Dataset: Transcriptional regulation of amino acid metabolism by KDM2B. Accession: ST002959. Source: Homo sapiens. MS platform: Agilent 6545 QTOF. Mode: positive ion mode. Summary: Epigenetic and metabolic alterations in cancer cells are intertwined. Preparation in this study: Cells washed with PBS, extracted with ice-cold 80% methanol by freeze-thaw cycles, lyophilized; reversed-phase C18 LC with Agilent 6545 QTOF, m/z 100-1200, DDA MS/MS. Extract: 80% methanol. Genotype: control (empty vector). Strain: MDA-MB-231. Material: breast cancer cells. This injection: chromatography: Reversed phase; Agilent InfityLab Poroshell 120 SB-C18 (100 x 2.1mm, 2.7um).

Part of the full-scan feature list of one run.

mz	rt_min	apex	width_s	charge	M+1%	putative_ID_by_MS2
85.089	1.00	3.0e6	8	-	-
214.139	1.00	1.7e6	5	-	-
102.115	1.02	8.5e6	8	-	-
300.645	1.02	4.4e6	8	1	5
93.602	1.02	4.0e6	8	-	-
119.019	1.03	8.8e7	5	1	13
105.004	1.03	4.0e7	5	1	14
137.029	1.03	1.8e7	5	1	13
147.013	1.03	1.2e7	5	1	13
86.993	1.03	1.2e7	5	-	-
134.996	1.03	9.9e6	5	-	-
116.986	1.03	9.4e6	5	-	-
123.014	1.03	9.0e6	5	1	15
102.971	1.03	8.5e6	5	-	-
165.024	1.03	7.9e6	5	1	11
232.999	1.03	6.7e6	4	1	23
84.960	1.03	4.8e6	5	-	-
128.019	1.03	4.7e6	5	1	15
218.983	1.03	4.7e6	4	1	20
179.040	1.03	3.5e6	5	-	-
247.014	1.03	2.8e6	4	1	28
162.991	1.03	2.7e6	5	-	-
131.019	1.03	2.1e6	3	-	-
88.991	1.03	1.6e6	5	-	-
133.034	1.04	6.5e7	5	1	13
101.009	1.04	2.1e7	5	1	12
151.045	1.04	1.0e7	5	1	12
142.035	1.04	5.8e6	5	1	12
318.937	1.05	2.5e6	3	1	25
386.924	1.05	2.1e6	5	-	-
268.960	1.05	1.5e6	3	-	-
168.995	1.06	2.1e6	3	-	-
154.980	1.06	2.1e6	3	-	-
454.912	1.06	1.6e6	3	1	29
272.943	1.08	1.3e7	4	1	15
204.957	1.08	1.2e7	4	-	-
340.931	1.08	8.6e6	3	1	15
408.918	1.08	8.5e6	3	1	18
476.906	1.08	6.2e6	3	1	19
544.892	1.08	5.1e6	3	1	25
748.854	1.08	3.4e6	3	1	30
816.841	1.08	2.4e6	3	-	-
288.922	1.08	2.0e6	3	-	-
220.934	1.08	2.0e6	3	-	-
206.954	1.08	1.7e6	3	-	-
424.894	1.08	1.7e6	3	-	-
226.951	1.09	1.3e8	3	1	4
203.223	1.09	1.1e8	5	1	11	Spermine, C10H26N4 [M+H]+
362.926	1.09	3.7e7	3	1	6
430.913	1.09	3.5e7	3	1	7
294.939	1.09	3.5e7	3	1	5
498.901	1.09	2.4e7	3	1	7
566.889	1.09	2.3e7	3	1	8
634.874	1.09	1.9e7	3	1	10
702.861	1.09	1.6e7	3	1	11
770.852	1.09	1.1e7	3	-	-
838.836	1.09	7.6e6	3	1	13
112.112	1.09	7.3e6	9	1	8	C7H14N+
378.899	1.09	5.8e6	3	-	-
446.886	1.09	4.9e6	3	-	-
612.881	1.09	4.8e6	3	1	26
668.869	1.09	4.1e6	2	-	-
680.867	1.09	4.0e6	3	1	28
514.875	1.09	3.2e6	3	-	-
582.862	1.09	3.2e6	3	-	-
532.894	1.09	3.1e6	2	-	-
736.857	1.09	3.0e6	2	-	-
650.849	1.09	2.8e6	3	-	-
657.871	1.09	2.3e6	2	1	53
718.835	1.09	2.1e6	3	-	-
623.879	1.09	2.0e6	2	-	-
589.885	1.09	2.0e6	2	-	-
786.822	1.09	1.8e6	2	-	-
691.866	1.09	1.8e6	2	-	-
759.852	1.09	1.6e6	2	-	-
90.977	1.10	7.2e7	4	1	1
158.964	1.10	4.7e7	3	1	2
242.925	1.10	1.6e7	3	1	3
310.912	1.10	5.8e6	3	-	-
174.938	1.10	2.8e6	3	-	-
146.165	1.11	2.7e8	9	1	8
300.904	1.11	2.4e7	3	-	-
129.139	1.11	2.2e7	7	1	8	C7H17N2+
232.917	1.11	2.1e7	3	-	-
368.891	1.11	1.3e7	3	-	-
278.923	1.11	1.2e7	3	-	-
352.876	1.11	7.3e6	2	-	-
308.217	1.11	6.0e6	3	1	13	C13H30N3O5+
248.891	1.11	3.1e6	2	-	-
168.147	1.11	2.0e6	6	-	-
186.912	1.11	1.6e6	3	-	-
256.928	1.11	1.6e6	2	-	-
164.930	1.12	7.5e7	3	-	-
142.948	1.12	7.0e7	3	-	-
216.922	1.12	2.9e7	3	1	2
290.876	1.12	1.2e7	3	-	-
262.907	1.12	1.1e7	3	-	-
180.904	1.12	8.8e6	3	-	-
284.889	1.12	6.2e6	3	-	-
342.847	1.12	6.0e6	2	-	-
330.894	1.12	4.2e6	3	-	-
292.873	1.12	3.4e6	2	-	-
89.108	1.12	3.3e6	7	-	-
350.831	1.12	2.2e6	2	-	-
244.870	1.12	1.8e6	2	-	-
84.081	1.12	1.6e6	5	-	-	C5H10N+
234.894	1.12	1.5e6	2	-	-
222.888	1.13	1.4e7	3	-	-
280.847	1.13	1.1e7	7	-	-
268.894	1.13	7.5e6	3	-	-
282.844	1.13	6.5e6	7	-	-
320.865	1.13	3.9e6	3	-	-
348.834	1.13	3.5e6	2	-	-
276.878	1.13	3.1e6	3	-	-
238.862	1.13	2.4e6	3	-	-
466.749	1.13	2.0e6	2	-	-
464.752	1.13	1.6e6	2	-	-
112.896	1.18	3.8e6	3	-	-
448.667	1.18	1.9e6	4	-	-
386.715	1.18	1.6e6	4	-	-
80.948	1.19	6.8e7	4	-	-
206.055	1.19	5.9e7	3	1	5
206.894	1.19	2.8e7	3	-	-
216.922	1.19	2.8e7	3	1	2
82.945	1.19	2.8e7	5	-	-
256.820	1.19	2.7e7	4	-	-
138.906	1.19	2.5e7	5	-	-
254.823	1.19	2.1e7	4	-	-
208.890	1.19	1.8e7	3	1	1
96.922	1.19	1.8e7	4	-	-
264.852	1.19	1.7e7	3	-	-
266.849	1.19	1.6e7	3	-	-
198.862	1.19	1.6e7	4	-	-
140.903	1.19	1.6e7	5	-	-
196.865	1.19	1.5e7	4	-	-
314.779	1.19	1.2e7	4	-	-
258.817	1.19	1.2e7	3	-	-
324.808	1.19	1.2e7	3	-	-
148.935	1.19	1.0e7	3	-	-
322.811	1.19	9.6e6	3	-	-
382.766	1.19	8.9e6	3	-	-
158.964	1.19	8.6e6	2	-	-
372.738	1.19	7.9e6	4	-	-
312.782	1.19	7.7e6	4	-	-
316.776	1.19	7.4e6	3	-	-
440.725	1.19	6.5e6	3	-	-
272.794	1.19	6.5e6	4	-	-
374.735	1.19	6.3e6	4	-	-
326.804	1.19	5.8e6	3	-	-
384.764	1.19	5.7e6	3	-	-
98.919	1.19	5.7e6	3	-	-
332.839	1.19	5.6e6	2	-	-
380.769	1.19	5.5e6	3	-	-
334.836	1.19	5.3e6	2	-	-
270.797	1.19	5.2e6	4	-	-
200.859	1.19	4.8e6	3	-	-
442.722	1.19	4.8e6	3	-	-
432.694	1.19	4.7e6	4	-	-
392.795	1.19	4.5e6	2	-	-
232.896	1.19	4.5e6	3	-	-
338.805	1.19	4.4e6	4	-	-
370.741	1.19	4.3e6	4	-	-
340.803	1.19	4.2e6	6	-	-
276.877	1.19	4.1e6	2	-	-
274.042	1.19	3.8e6	2	1	7
500.681	1.19	3.8e6	3	-	-
330.752	1.19	3.7e6	4	-	-
456.720	1.19	3.7e6	4	-	-
498.684	1.19	3.4e6	3	-	-
450.753	1.19	3.4e6	2	-	-
398.760	1.19	3.3e6	4	-	-
228.037	1.19	3.3e6	2	-	-
438.728	1.19	3.1e6	3	-	-
212.838	1.19	3.0e6	4	-	-
150.932	1.19	2.9e6	3	-	-
214.836	1.19	2.9e6	4	-	-
388.711	1.19	2.9e6	4	-	-
396.764	1.19	2.7e6	4	-	-
508.712	1.19	2.7e6	2	-	-
558.640	1.19	2.6e6	3	-	-
458.717	1.19	2.5e6	4	-	-
452.751	1.19	2.5e6	3	-	-
454.723	1.19	2.3e6	4	-	-
566.672	1.19	2.3e6	3	-	-
514.678	1.19	2.3e6	4	-	-
556.642	1.19	2.3e6	3	-	-
394.792	1.19	2.2e6	2	-	-
428.699	1.19	2.2e6	4	-	-
444.719	1.19	2.1e6	3	-	-
446.669	1.19	2.1e6	4	-	-
296.821	1.19	2.1e6	6	-	-
328.756	1.19	2.1e6	4	-	-
492.648	1.19	2.0e6	3	-	-
510.709	1.19	2.0e6	3	-	-
502.677	1.19	1.9e6	2	-	-
548.611	1.19	1.9e6	4	-	-
496.686	1.19	1.9e6	2	-	-
568.669	1.19	1.8e6	2	-	-
616.598	1.19	1.8e6	3	-	-
154.880	1.19	1.8e6	5	-	-
